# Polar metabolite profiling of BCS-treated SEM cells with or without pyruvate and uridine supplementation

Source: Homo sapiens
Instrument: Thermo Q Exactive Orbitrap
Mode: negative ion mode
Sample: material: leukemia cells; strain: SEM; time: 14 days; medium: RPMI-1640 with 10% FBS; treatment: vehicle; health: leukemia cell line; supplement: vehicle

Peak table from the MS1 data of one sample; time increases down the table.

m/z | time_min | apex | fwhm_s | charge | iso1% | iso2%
71.013 | 17.79 | 8.8e4 | 9 | - | - | -
163.061 | 17.79 | 8.0e4 | 25 | - | - | -
232.924 | 17.79 | 6.7e4 | 6 | - | - | -
91.638 | 17.81 | 2.2e5 | 23 | - | - | -
354.860 | 17.81 | 2.2e5 | 9 | - | - | -
188.930 | 17.81 | 2.0e5 | 9 | - | - | -
228.840 | 17.81 | 1.7e5 | 6 | - | - | -
372.894 | 17.81 | 1.2e5 | 13 | - | - | -
244.906 | 17.81 | 6.9e4 | 3 | - | - | -
253.927 | 17.81 | 6.9e4 | 7 | - | - | -
288.887 | 17.83 | 1.9e5 | 24 | - | - | -
352.862 | 17.84 | 5.4e5 | 23 | - | - | -
164.964 | 17.84 | 4.4e5 | 10 | - | - | -
140.934 | 17.84 | 1.8e5 | 23 | - | - | -
79.864 | 17.84 | 1.7e5 | 13 | - | - | -
375.870 | 17.84 | 1.1e5 | 6 | - | - | -
73.727 | 17.84 | 1.0e5 | 28 | - | - | -
82.087 | 17.84 | 8.4e4 | 6 | - | - | -
73.977 | 17.84 | 6.9e4 | 6 | - | - | -
454.351 | 17.86 | 1.7e5 | 6 | - | - | -
966.016 | 17.86 | 2.9e5 | 18 | - | - | -
825.063 | 17.86 | 2.9e5 | 19 | - | - | -
182.989 | 17.86 | 2.1e5 | 37 | - | - | -
895.707 | 17.86 | 1.6e5 | 6 | - | - | -
271.945 | 17.86 | 1.5e5 | 19 | - | - | -
189.008 | 17.86 | 1.3e5 | 23 | - | - | -
136.983 | 17.86 | 1.3e5 | 18 | - | - | -
311.938 | 17.86 | 1.3e5 | 22 | - | - | -
138.999 | 17.86 | 1.2e5 | 15 | - | - | -
694.804 | 17.86 | 1.2e5 | 4 | - | - | -
295.037 | 17.86 | 1.2e5 | 22 | - | - | -
313.917 | 17.86 | 9.8e4 | 16 | - | - | -
478.857 | 17.86 | 8.5e4 | 10 | - | - | -
190.955 | 17.89 | 9.8e5 | 28 | - | - | -
246.898 | 17.89 | 7.9e5 | 19 | - | - | -
442.865 | 17.89 | 7.1e5 | 25 | - | - | -
180.926 | 17.89 | 6.8e5 | 25 | - | - | -
286.890 | 17.89 | 6.6e5 | 22 | - | - | -
228.941 | 17.89 | 4.2e5 | 29 | - | - | -
162.966 | 17.89 | 4.2e5 | 29 | - | - | -
87.045 | 17.89 | 3.2e5 | 104 | - | - | -
167.961 | 17.89 | 2.6e5 | 35 | - | - | -
163.015 | 17.89 | 2.2e5 | 22 | - | - | -
182.923 | 17.89 | 2.2e5 | 23 | - | - | -
220.918 | 17.89 | 1.8e5 | 7 | - | - | -
229.021 | 17.89 | 1.8e5 | 8 | - | - | -
123.003 | 17.89 | 1.4e5 | 20 | - | - | -
394.852 | 17.89 | 1.4e5 | 27 | - | - | -
188.870 | 17.89 | 1.3e5 | 12 | - | - | -
564.792 | 17.89 | 1.3e5 | 15 | - | - | -
85.752 | 17.89 | 1.3e5 | 6 | - | - | -
76.200 | 17.89 | 1.2e5 | 9 | - | - | -
188.956 | 17.89 | 1.2e5 | 6 | - | - | -
641.778 | 17.89 | 1.1e5 | 16 | - | - | -
315.401 | 17.89 | 1.1e5 | 21 | - | - | -
127.003 | 17.89 | 9.1e4 | 7 | - | - | -
392.855 | 17.91 | 4.4e5 | 18 | - | - | -
654.792 | 17.91 | 2.3e5 | 19 | - | - | -
648.120 | 17.91 | 1.4e5 | 20 | - | - | -
294.767 | 17.91 | 1.2e5 | 6 | - | - | -
256.926 | 17.91 | 1.2e6 | 26 | - | - | -
230.936 | 17.91 | 1.2e6 | 25 | - | - | -
272.921 | 17.91 | 1.1e6 | 6 | - | - | -
336.900 | 17.91 | 9.6e5 | 25 | - | - | -
368.884 | 17.91 | 8.8e5 | 23 | - | - | -
613.301 | 17.91 | 5.9e5 | 20 | 1 | 14 | -
228.920 | 17.91 | 5.4e5 | 28 | - | - | -
162.952 | 17.91 | 5.1e5 | 13 | - | - | -
123.971 | 17.91 | 4.4e5 | 32 | - | - | -
269.928 | 17.91 | 3.9e5 | 23 | - | - | -
334.875 | 17.91 | 3.8e5 | 23 | - | - | -
400.840 | 17.91 | 3.6e5 | 23 | - | - | -
99.009 | 17.91 | 3.2e5 | 25 | - | - | -
134.973 | 17.91 | 2.7e5 | 29 | - | - | -
845.730 | 17.91 | 2.7e5 | 21 | - | - | -
706.783 | 17.91 | 2.5e5 | 16 | - | - | -
825.396 | 17.91 | 1.9e5 | 10 | - | - | -
574.821 | 17.91 | 1.8e5 | 20 | - | - | -
683.777 | 17.91 | 1.7e5 | 15 | - | - | -
600.816 | 17.91 | 1.6e5 | 13 | - | - | -
306.922 | 17.91 | 1.5e5 | 31 | - | - | -
70.313 | 17.91 | 1.4e5 | 6 | - | - | -
369.386 | 17.91 | 1.3e5 | 7 | - | - | -
239.060 | 17.91 | 1.2e5 | 11 | - | - | -
294.771 | 17.91 | 1.1e5 | 16 | - | - | -
359.891 | 17.91 | 1.1e5 | 10 | - | - | -
460.824 | 17.91 | 1.0e5 | 18 | - | - | -
674.300 | 17.91 | 9.2e4 | 9 | - | - | -
74.962 | 17.91 | 8.8e4 | 7 | - | - | -
400.662 | 17.91 | 7.0e4 | 7 | - | - | -
661.778 | 17.91 | 6.7e4 | 13 | - | - | -
360.893 | 17.91 | 5.4e4 | 6 | - | - | -
296.919 | 17.93 | 9.7e5 | 25 | - | - | -
334.938 | 17.93 | 1.9e5 | 26 | - | - | -
294.869 | 17.93 | 1.9e5 | 28 | - | - | -
294.876 | 17.93 | 1.8e5 | 25 | - | - | -
228.913 | 17.93 | 1.8e5 | 26 | - | - | -
469.854 | 17.93 | 5.5e4 | 10 | - | - | -
739.261 | 17.94 | 6.7e5 | 18 | 2 | 66 | -
983.678 | 17.94 | 6.7e5 | 18 | - | - | -
772.249 | 17.94 | 6.3e5 | 18 | 2 | 82 | -
484.850 | 17.94 | 6.1e5 | 25 | - | - | -
190.943 | 17.94 | 6.0e5 | 28 | - | - | -
633.296 | 17.94 | 5.7e5 | 19 | - | - | -
588.836 | 17.94 | 5.5e5 | 19 | - | - | -
878.715 | 17.94 | 3.8e5 | 13 | - | - | -
895.373 | 17.94 | 3.7e5 | 23 | - | - | -
400.847 | 17.94 | 3.2e5 | 22 | - | - | -
124.972 | 17.94 | 3.1e5 | 31 | - | - | -
343.897 | 17.94 | 2.7e5 | 20 | - | - | -
124.001 | 17.94 | 2.6e5 | 18 | - | - | -
812.747 | 17.94 | 2.5e5 | 20 | - | - | -
567.831 | 17.94 | 2.5e5 | 16 | - | - | -
790.076 | 17.94 | 2.3e5 | 10 | - | - | -
246.942 | 17.94 | 2.2e5 | 11 | - | - | -
103.413 | 17.94 | 2.2e5 | 7 | - | - | -
162.904 | 17.94 | 2.0e5 | 12 | - | - | -
951.193 | 17.94 | 1.9e5 | 18 | - | - | -
628.830 | 17.94 | 1.8e5 | 19 | - | - | -
237.932 | 17.94 | 1.7e5 | 13 | - | - | -
162.969 | 17.94 | 1.7e5 | 25 | - | - | -
257.922 | 17.94 | 1.5e5 | 8 | - | - | -
122.931 | 17.94 | 1.5e5 | 12 | - | - | -
335.057 | 17.94 | 1.1e5 | 20 | - | - | -
72.535 | 17.94 | 1.0e5 | 10 | - | - | -
350.929 | 17.94 | 8.2e4 | 7 | - | - | -
71.012 | 17.94 | 7.9e4 | 13 | - | - | -
418.904 | 17.94 | 6.6e4 | 6 | - | - | -
458.910 | 17.94 | 5.7e4 | 6 | - | - | -
248.895 | 17.96 | 2.2e5 | 21 | - | - | -
697.108 | 17.96 | 8.9e4 | 16 | - | - | -
164.978 | 17.96 | 8.5e5 | 34 | - | - | -
686.281 | 17.96 | 7.4e5 | 20 | 2 | 57 | -
163.963 | 17.96 | 7.4e5 | 29 | - | - | -
950.693 | 17.96 | 7.3e5 | 20 | - | - | -
164.964 | 17.96 | 7.0e5 | 21 | - | - | -
970.688 | 17.96 | 6.6e5 | 20 | - | - | -
666.282 | 17.96 | 6.5e5 | 19 | 2 | 71 | -
860.052 | 17.96 | 6.3e5 | 21 | - | - | -
162.967 | 17.96 | 5.3e5 | 29 | - | - | -
91.639 | 17.96 | 4.9e5 | 19 | - | - | -
845.229 | 17.96 | 4.5e5 | 18 | - | - | -
726.779 | 17.96 | 3.6e5 | 15 | - | - | -
99.006 | 17.96 | 3.3e5 | 23 | - | - | -
79.865 | 17.96 | 3.3e5 | 10 | - | - | -
156.955 | 17.96 | 3.1e5 | 19 | - | - | -
803.073 | 17.96 | 2.8e5 | 12 | - | - | -
244.963 | 17.96 | 2.7e5 | 15 | - | - | -
270.929 | 17.96 | 2.3e5 | 15 | - | - | -
873.716 | 17.96 | 2.3e5 | 13 | - | - | -
692.785 | 17.96 | 1.9e5 | 19 | - | - | -
76.200 | 17.96 | 1.7e5 | 6 | - | - | -
84.991 | 17.96 | 1.6e5 | 13 | - | - | -
73.978 | 17.96 | 1.5e5 | 10 | - | - | -
732.429 | 17.96 | 1.5e5 | 9 | - | - | -
498.818 | 17.96 | 1.4e5 | 15 | - | - | -
401.078 | 17.96 | 1.4e5 | 23 | - | - | -
527.329 | 17.96 | 1.4e5 | 12 | - | - | -
87.974 | 17.96 | 1.3e5 | 13 | - | - | -
699.776 | 17.96 | 1.1e5 | 6 | - | - | -
100.219 | 17.96 | 1.1e5 | 23 | - | - | -
83.726 | 17.96 | 9.0e4 | 26 | - | - | -
139.000 | 17.96 | 8.9e4 | 7 | - | - | -
230.926 | 17.96 | 8.0e4 | 10 | - | - | -
482.871 | 17.98 | 1.2e6 | 23 | - | - | -
522.863 | 17.98 | 7.0e5 | 22 | - | - | -
683.443 | 17.98 | 5.6e5 | 14 | - | - | -
560.317 | 17.98 | 5.2e5 | 19 | 2 | 91 | -
277.925 | 17.98 | 5.1e5 | 21 | - | - | -
295.405 | 17.98 | 3.6e5 | 23 | - | - | -
696.774 | 17.98 | 3.0e5 | 10 | - | - | -
375.923 | 17.98 | 1.3e5 | 19 | - | - | -
694.805 | 17.98 | 1.3e5 | 5 | - | - | -
412.886 | 17.98 | 6.8e4 | 17 | - | - | -
789.408 | 17.99 | 9.4e5 | 16 | - | - | -
802.740 | 17.99 | 8.6e5 | 22 | - | - | -
719.265 | 17.99 | 6.8e5 | 19 | - | - | -
480.852 | 17.99 | 5.5e5 | 22 | - | - | -
309.951 | 17.99 | 4.5e5 | 23 | - | - | -
825.230 | 17.99 | 4.3e5 | 23 | - | - | -
878.214 | 17.99 | 4.0e5 | 18 | - | - | -
458.826 | 17.99 | 3.5e5 | 13 | - | - | -
931.194 | 17.99 | 3.1e5 | 15 | - | - | -
165.973 | 17.99 | 2.1e5 | 19 | - | - | -
832.744 | 17.99 | 2.1e5 | 12 | - | - | -
82.973 | 17.99 | 2.1e5 | 26 | - | - | -
185.976 | 17.99 | 2.0e5 | 31 | - | - | -
226.018 | 17.99 | 1.5e5 | 7 | - | - | -
417.902 | 17.99 | 1.4e5 | 22 | - | - | -
403.878 | 17.99 | 1.2e5 | 23 | - | - | -
456.894 | 17.99 | 9.2e4 | 6 | - | - | -
478.857 | 17.99 | 9.0e4 | 19 | - | - | -
390.922 | 17.99 | 8.4e4 | 9 | - | - | -
489.853 | 18.00 | 7.1e4 | 15 | - | - | -
864.723 | 18.01 | 1.1e6 | 19 | 1 | 38 | -
82.975 | 18.01 | 1.0e6 | 28 | - | - | -
838.062 | 18.01 | 8.8e5 | 18 | - | - | -
362.891 | 18.01 | 8.1e5 | 26 | - | - | -
732.094 | 18.01 | 5.1e5 | 21 | - | - | -
653.797 | 18.01 | 4.1e5 | 19 | - | - | -
171.960 | 18.01 | 3.8e5 | 32 | - | - | -
408.883 | 18.01 | 2.8e5 | 12 | - | - | -
779.763 | 18.01 | 2.7e5 | 15 | - | - | -
580.313 | 18.01 | 2.4e5 | 13 | - | - | -
860.387 | 18.01 | 2.3e5 | 9 | - | - | -
620.814 | 18.01 | 2.1e5 | 18 | - | - | -
363.886 | 18.01 | 1.3e5 | 10 | - | - | -
334.736 | 18.01 | 1.2e5 | 27 | - | - | -
72.535 | 18.01 | 1.2e5 | 10 | - | - | -
282.940 | 18.01 | 1.0e5 | 6 | - | - | -
97.526 | 18.01 | 9.5e4 | 6 | - | - | -
374.889 | 18.01 | 7.1e4 | 7 | - | - | -
269.958 | 18.03 | 5.3e5 | 25 | - | - | -
633.797 | 18.03 | 3.5e5 | 19 | - | - | -
294.948 | 18.03 | 5.8e4 | 15 | - | - | -
908.711 | 18.03 | 1.2e6 | 20 | - | - | -
402.872 | 18.03 | 1.0e6 | 25 | - | - | -
719.767 | 18.03 | 8.6e5 | 19 | 1 | 23 | -
754.087 | 18.03 | 7.9e5 | 19 | - | - | -
792.245 | 18.03 | 5.4e5 | 18 | - | - | -
228.922 | 18.03 | 4.4e5 | 25 | - | - | -
548.828 | 18.03 | 4.0e5 | 22 | - | - | -
898.210 | 18.03 | 3.9e5 | 18 | - | - | -
150.962 | 18.03 | 3.5e5 | 34 | - | - | -
944.027 | 18.03 | 3.3e5 | 16 | - | - | -
284.958 | 18.03 | 1.8e5 | 10 | - | - | -
76.200 | 18.03 | 1.4e5 | 6 | - | - | -
402.372 | 18.03 | 1.3e5 | 18 | - | - | -
661.450 | 18.03 | 1.0e5 | 6 | - | - | -
590.814 | 18.03 | 9.8e4 | 12 | - | - | -
392.937 | 18.03 | 7.6e4 | 4 | - | - | -
242.947 | 18.05 | 1.6e5 | 18 | - | - | -
526.828 | 18.06 | 8.9e5 | 19 | - | - | -
402.884 | 18.06 | 7.3e5 | 25 | - | - | -
873.383 | 18.06 | 6.1e5 | 21 | - | - | -
767.418 | 18.06 | 5.9e5 | 20 | - | - | -
228.943 | 18.06 | 5.2e5 | 29 | - | - | -
614.804 | 18.06 | 4.5e5 | 25 | - | - | -
932.698 | 18.06 | 3.6e5 | 19 | - | - | -
580.813 | 18.06 | 2.1e5 | 18 | - | - | -
294.918 | 18.06 | 1.6e5 | 6 | - | - | -
101.989 | 18.06 | 1.4e5 | 22 | - | - | -
646.791 | 18.06 | 1.2e5 | 21 | - | - | -
315.901 | 18.06 | 1.1e5 | 8 | - | - | -
294.773 | 18.06 | 1.1e5 | 7 | - | - | -
230.947 | 18.06 | 1.1e5 | 16 | - | - | -
694.760 | 18.06 | 8.8e4 | 4 | - | - | -
161.952 | 18.06 | 8.0e4 | 6 | - | - | -
468.855 | 18.08 | 5.0e5 | 22 | 1 | 18 | -
203.986 | 18.08 | 3.2e5 | 28 | - | - | -
673.799 | 18.08 | 2.6e5 | 16 | - | - | -
176.976 | 18.08 | 2.4e5 | 22 | - | - | -
168.962 | 18.08 | 1.9e5 | 26 | - | - | -
122.931 | 18.08 | 1.3e5 | 12 | - | - | -
253.927 | 18.08 | 1.3e5 | 7 | - | - | -
191.950 | 18.08 | 1.3e5 | 6 | - | - | -
100.001 | 18.08 | 1.2e5 | 16 | - | - | -
449.861 | 18.08 | 1.2e5 | 19 | - | - | -
483.873 | 18.08 | 1.2e5 | 19 | - | - | -
293.919 | 18.08 | 8.5e4 | 23 | - | - | -
220.918 | 18.08 | 8.2e4 | 7 | - | - | -
412.886 | 18.08 | 7.6e4 | 3 | - | - | -
458.908 | 18.08 | 6.8e4 | 4 | - | - | -
359.891 | 18.08 | 6.1e4 | 6 | - | - | -
188.931 | 18.11 | 2.2e5 | 12 | - | - | -
789.742 | 18.11 | 2.0e5 | 19 | - | - | -
229.025 | 18.11 | 1.8e5 | 12 | - | - | -
860.722 | 18.11 | 1.7e5 | 9 | - | - | -
838.729 | 18.11 | 1.3e5 | 7 | - | - | -
188.956 | 18.11 | 9.8e4 | 15 | - | - | -
116.962 | 18.11 | 9.5e4 | 12 | - | - | -
434.856 | 18.11 | 8.5e4 | 7 | - | - | -
350.929 | 18.11 | 8.4e4 | 9 | - | - | -
294.765 | 18.11 | 5.6e4 | 12 | - | - | -
400.650 | 18.13 | 5.6e4 | 4 | - | - | -
124.001 | 18.13 | 2.3e5 | 10 | - | - | -
246.942 | 18.13 | 1.1e5 | 6 | - | - | -
386.881 | 18.13 | 8.9e4 | 6 | - | - | -
454.851 | 18.13 | 7.8e4 | 6 | - | - | -
71.013 | 18.13 | 5.7e4 | 9 | - | - | -
860.386 | 18.16 | 1.7e5 | 6 | - | - | -
372.894 | 18.16 | 1.3e5 | 20 | - | - | -
460.824 | 18.16 | 7.6e4 | 3 | - | - | -
390.922 | 18.16 | 5.3e4 | 7 | - | - | -
378.886 | 18.18 | 8.8e4 | 4 | - | - | -
356.904 | 18.18 | 8.1e4 | 6 | - | - | -
138.999 | 18.18 | 7.0e4 | 12 | - | - | -
590.814 | 18.18 | 5.8e4 | 5 | - | - | -
228.947 | 18.21 | 1.1e5 | 9 | - | - | -
200.957 | 18.21 | 1.0e5 | 19 | - | - | -
84.991 | 18.21 | 8.3e4 | 7 | - | - | -
162.901 | 18.21 | 6.0e4 | 6 | - | - | -
830.052 | 18.23 | 9.6e4 | 7 | - | - | -
123.004 | 18.23 | 8.7e4 | 10 | - | - | -
189.008 | 18.23 | 7.8e4 | 9 | - | - | -
180.958 | 18.23 | 6.9e4 | 14 | - | - | -
410.960 | 18.23 | 6.2e4 | 4 | - | - | -
336.890 | 18.23 | 6.1e4 | 6 | - | - | -
122.962 | 18.25 | 1.1e5 | 6 | - | - | -
464.990 | 18.25 | 6.2e4 | 9 | - | - | -
567.801 | 18.27 | 7.8e4 | 10 | - | - | -
832.715 | 18.28 | 1.3e5 | 6 | - | - | -
266.929 | 18.28 | 1.3e5 | 31 | - | - | -
808.063 | 18.28 | 8.8e4 | 6 | - | - | -
229.022 | 18.28 | 7.6e4 | 4 | - | - | -
900.696 | 18.28 | 6.4e4 | 6 | - | - | -
246.930 | 18.28 | 6.1e4 | 11 | - | - | -
693.765 | 18.30 | 1.1e5 | 7 | 1 | 38 | -
408.855 | 18.30 | 4.0e5 | 9 | 1 | 10 | -
355.873 | 18.30 | 3.6e5 | 9 | - | - | -
375.869 | 18.30 | 2.4e5 | 9 | 1 | 16 | -
640.782 | 18.30 | 1.3e5 | 7 | - | - | -
726.750 | 18.30 | 1.3e5 | 10 | - | - | -
746.746 | 18.30 | 1.3e5 | 7 | - | - | -
799.730 | 18.30 | 1.3e5 | 9 | - | - | -
852.714 | 18.30 | 1.2e5 | 7 | - | - | -
779.734 | 18.30 | 1.2e5 | 6 | - | - | -
668.765 | 18.30 | 9.3e4 | 9 | - | - | -
905.695 | 18.30 | 9.2e4 | 7 | - | - | -
156.943 | 18.30 | 8.7e4 | 12 | - | - | -
562.800 | 18.32 | 3.0e5 | 9 | - | - | -
673.769 | 18.32 | 1.9e5 | 7 | 1 | 14 | -
840.705 | 18.33 | 2.8e5 | 8 | - | - | -
734.737 | 18.33 | 2.0e5 | 9 | - | - | -
946.670 | 18.33 | 1.3e5 | 8 | - | - | -
620.784 | 18.33 | 1.2e5 | 9 | - | - | -
392.881 | 18.33 | 7.1e4 | 9 | - | - | -
587.797 | 18.33 | 5.4e4 | 7 | - | - | -
456.834 | 18.35 | 7.5e5 | 9 | 1 | 4 | -
522.805 | 18.35 | 4.9e5 | 9 | 1 | 8 | 8
628.773 | 18.35 | 3.5e5 | 9 | 1 | 10 | 8
245.909 | 18.35 | 8.6e4 | 11 | - | - | -
284.898 | 18.35 | 1.0e5 | 9 | - | - | -
595.785 | 18.35 | 9.6e4 | 4 | - | - | -
648.768 | 18.35 | 9.1e4 | 6 | 1 | 24 | -
681.756 | 18.35 | 9.0e4 | 6 | - | - | -
383.856 | 18.35 | 8.2e4 | 6 | - | - | -
636.759 | 18.35 | 6.7e4 | 6 | - | - | -
432.873 | 18.35 | 6.0e4 | 9 | - | - | -
689.743 | 18.37 | 6.9e4 | 5 | - | - | -
656.755 | 18.37 | 6.4e4 | 6 | 1 | 32 | -
246.904 | 18.38 | 2.5e5 | 13 | - | - | -
750.714 | 18.38 | 1.5e5 | 6 | - | - | -
856.679 | 18.38 | 1.5e5 | 6 | - | - | -
326.909 | 18.38 | 1.0e5 | 9 | - | - | -
363.860 | 18.38 | 9.6e4 | 6 | - | - | -
288.895 | 18.38 | 8.5e4 | 9 | - | - | -
583.776 | 18.38 | 6.9e4 | 3 | - | - | -
272.900 | 18.38 | 6.5e4 | 9 | - | - | -
697.730 | 18.38 | 6.0e4 | 5 | 1 | 39 | -
538.779 | 18.40 | 2.1e5 | 8 | - | - | -
644.747 | 18.40 | 1.5e5 | 6 | 1 | 18 | 15
95.986 | 18.41 | 6.5e5 | 6 | - | - | -
472.808 | 18.41 | 3.6e5 | 6 | 1 | 6 | 13
578.774 | 18.41 | 1.3e5 | 8 | - | - | -
286.916 | 18.41 | 1.1e5 | 12 | - | - | -
220.944 | 18.41 | 1.1e5 | 14 | - | - | -
424.829 | 18.41 | 1.0e5 | 8 | 1 | 22 | -
766.688 | 18.41 | 9.8e4 | 6 | - | - | -
652.732 | 18.41 | 5.4e4 | 3 | 1 | 28 | -
432.816 | 18.43 | 6.1e5 | 8 | 1 | 6 | 12
554.755 | 18.43 | 1.6e5 | 6 | - | - | -
660.720 | 18.43 | 1.3e5 | 5 | 1 | 20 | 23
594.747 | 18.43 | 8.4e4 | 6 | - | - | -
326.852 | 18.43 | 1.2e6 | 8 | 1 | 3 | 13
366.844 | 18.43 | 7.8e5 | 8 | 1 | 5 | 14
488.782 | 18.43 | 2.3e5 | 7 | 1 | 7 | 21
161.957 | 18.43 | 1.3e5 | 17 | - | - | -
180.932 | 18.43 | 1.1e5 | 14 | - | - | -
610.723 | 18.43 | 7.2e4 | 6 | - | - | -
342.883 | 18.43 | 6.3e4 | 8 | - | - | -
782.661 | 18.43 | 6.2e4 | 6 | - | - | -
676.696 | 18.45 | 9.1e4 | 5 | 1 | 21 | 33
440.803 | 18.45 | 6.8e4 | 8 | 1 | 37 | -
448.789 | 18.46 | 4.8e5 | 6 | 1 | 6 | 20
140.940 | 18.46 | 2.1e5 | 15 | - | - | -
156.952 | 18.46 | 1.5e5 | 15 | - | - | -
200.942 | 18.46 | 1.5e5 | 15 | - | - | -
570.729 | 18.46 | 1.5e5 | 7 | - | - | -
692.670 | 18.46 | 6.9e4 | 5 | - | - | -
302.890 | 18.46 | 6.5e4 | 10 | - | - | -
382.818 | 18.48 | 5.3e5 | 9 | 1 | 4 | 19
504.755 | 18.48 | 1.8e5 | 9 | - | - | -
304.869 | 18.48 | 7.0e4 | 13 | - | - | -
342.826 | 18.48 | 8.6e5 | 11 | 1 | 3 | 22
139.975 | 18.48 | 8.4e5 | 8 | - | - | -
586.702 | 18.48 | 1.3e5 | 8 | - | - | -
180.952 | 18.48 | 8.5e4 | 14 | - | - | -
464.763 | 18.50 | 3.2e5 | 9 | 1 | 6 | 29
520.729 | 18.50 | 1.4e5 | 9 | - | - | -
398.792 | 18.51 | 4.0e5 | 11 | 1 | 3 | 31
602.676 | 18.51 | 1.2e5 | 10 | - | - | -
482.735 | 18.51 | 1.1e5 | 15 | - | - | -
846.558 | 18.51 | 5.8e4 | 6 | - | - | -
194.908 | 18.53 | 2.6e5 | 17 | - | - | -
97.984 | 18.53 | 8.2e4 | 26 | - | - | -
358.799 | 18.55 | 6.8e5 | 17 | 1 | 5 | 29
480.737 | 18.55 | 3.1e5 | 15 | 1 | 9 | -
580.695 | 18.55 | 5.6e4 | 20 | - | - | -
320.844 | 18.56 | 1.4e5 | 17 | - | - | -
